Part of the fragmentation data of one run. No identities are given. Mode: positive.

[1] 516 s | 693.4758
Tall (above 30% of base peak) at m/z 693.4751.
Short (below 5%) at m/z 516.3240.

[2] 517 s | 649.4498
Tall (above 30% of base peak) at m/z 649.4498.
Short (below 5%) at m/z 177.1108; 133.0862; 647.0765.

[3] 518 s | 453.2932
Tall (above 30% of base peak) at m/z 453.2924.
Medium (5-30%) at m/z 450.7825; 451.2796.

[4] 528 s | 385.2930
Tall (above 30% of base peak) at m/z 385.2930.
Medium (5-30%) at m/z 324.3250; 325.3263.
Short (below 5%) at m/z 277.0976.

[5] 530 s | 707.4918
Tall (above 30% of base peak) at m/z 707.4908.

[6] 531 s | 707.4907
Tall (above 30% of base peak) at m/z 707.4907.

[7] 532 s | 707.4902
Tall (above 30% of base peak) at m/z 707.4908.
Short (below 5%) at m/z 505.3152.

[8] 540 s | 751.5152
Tall (above 30% of base peak) at m/z 751.5166.

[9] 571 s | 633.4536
Tall (above 30% of base peak) at m/z 633.4540.
Short (below 5%) at m/z 633.5444.

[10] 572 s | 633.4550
Tall (above 30% of base peak) at m/z 633.4560.
Short (below 5%) at m/z 283.2585.

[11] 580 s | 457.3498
Tall (above 30% of base peak) at m/z 457.3489.
Medium (5-30%) at m/z 339.3255; 340.3293.
Short (below 5%) at m/z 325.3072.

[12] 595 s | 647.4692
Tall (above 30% of base peak) at m/z 647.4713.

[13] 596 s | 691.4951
Tall (above 30% of base peak) at m/z 691.4941.

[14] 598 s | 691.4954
Tall (above 30% of base peak) at m/z 691.4949.

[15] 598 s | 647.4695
Tall (above 30% of base peak) at m/z 647.4700.
Short (below 5%) at m/z 311.2905.

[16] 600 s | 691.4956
Tall (above 30% of base peak) at m/z 691.4943.

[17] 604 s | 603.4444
Tall (above 30% of base peak) at m/z 603.4433.
Short (below 5%) at m/z 602.3919.

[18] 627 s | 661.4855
Tall (above 30% of base peak) at m/z 661.4861.
Medium (5-30%) at m/z 227.2024.

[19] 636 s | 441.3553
Tall (above 30% of base peak) at m/z 441.3554.
Medium (5-30%) at m/z 380.3879; 381.3907.

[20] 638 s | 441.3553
Tall (above 30% of base peak) at m/z 441.3535.
Medium (5-30%) at m/z 380.3869; 381.3898.

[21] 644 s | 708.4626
Tall (above 30% of base peak) at m/z 708.4636.
Medium (5-30%) at m/z 144.0793; 177.1106; 133.0851; 188.1042.
Short (below 5%) at m/z 166.0914; 421.2342; 333.1887.

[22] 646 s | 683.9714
Tall (above 30% of base peak) at m/z 133.0886; 166.0885; 177.1114; 333.1812; 144.0771; 377.2116; 188.1075; 515.3687; 210.1196.

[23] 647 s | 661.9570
Tall (above 30% of base peak) at m/z 133.0852; 144.0754; 333.1862; 177.1129; 659.4716; 166.0888; 377.2171.
Medium (5-30%) at m/z 221.1447; 657.3712; 188.1007.

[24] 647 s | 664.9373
Tall (above 30% of base peak) at m/z 664.9381.
Medium (5-30%) at m/z 144.0761; 177.1103; 309.2777; 166.0907.
Short (below 5%) at m/z 210.1212; 283.2641; 333.1868.

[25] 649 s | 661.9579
Tall (above 30% of base peak) at m/z 659.4715; 144.0779; 177.1119; 133.0877.
Medium (5-30%) at m/z 166.0885; 333.1906; 419.2299.

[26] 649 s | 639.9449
Tall (above 30% of base peak) at m/z 177.1100; 283.2609; 133.0867; 144.0759; 333.1876; 166.0894; 188.1001; 284.2704.
Medium (5-30%) at m/z 613.3397; 377.2024; 210.1220.

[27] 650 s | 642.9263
Tall (above 30% of base peak) at m/z 642.9272.
Medium (5-30%) at m/z 283.2625; 188.1030; 133.0856; 166.0894; 144.0781; 177.1124; 284.2626; 377.2178; 595.3488.

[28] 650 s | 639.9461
Tall (above 30% of base peak) at m/z 133.0865; 283.2638; 166.0904; 144.0779; 177.1102; 221.1409; 377.2138.
Medium (5-30%) at m/z 284.2681; 421.2411; 569.3046; 210.1129; 287.1462; 333.1919; 175.0931.

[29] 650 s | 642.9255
Tall (above 30% of base peak) at m/z 642.9241.
Medium (5-30%) at m/z 283.2631; 166.0876; 144.0752; 284.2681; 333.1902; 133.0834.

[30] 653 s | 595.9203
Tall (above 30% of base peak) at m/z 177.1124; 133.0860; 166.0906; 421.2351; 391.1881; 485.3524; 377.2190; 333.1832.

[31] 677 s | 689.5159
Tall (above 30% of base peak) at m/z 689.5135.
Medium (5-30%) at m/z 687.4974.

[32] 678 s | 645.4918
Tall (above 30% of base peak) at m/z 645.4891.
Short (below 5%) at m/z 643.4784.

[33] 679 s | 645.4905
Tall (above 30% of base peak) at m/z 645.4911; 643.4732.

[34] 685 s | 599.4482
Tall (above 30% of base peak) at m/z 599.4482.
Short (below 5%) at m/z 227.2003.

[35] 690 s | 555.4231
Tall (above 30% of base peak) at m/z 555.4232.
Short (below 5%) at m/z 227.1983.

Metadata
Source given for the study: Homo sapiens
Acquired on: maXis
Sample: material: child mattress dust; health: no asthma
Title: Mattress Dust
Keywords: asthma
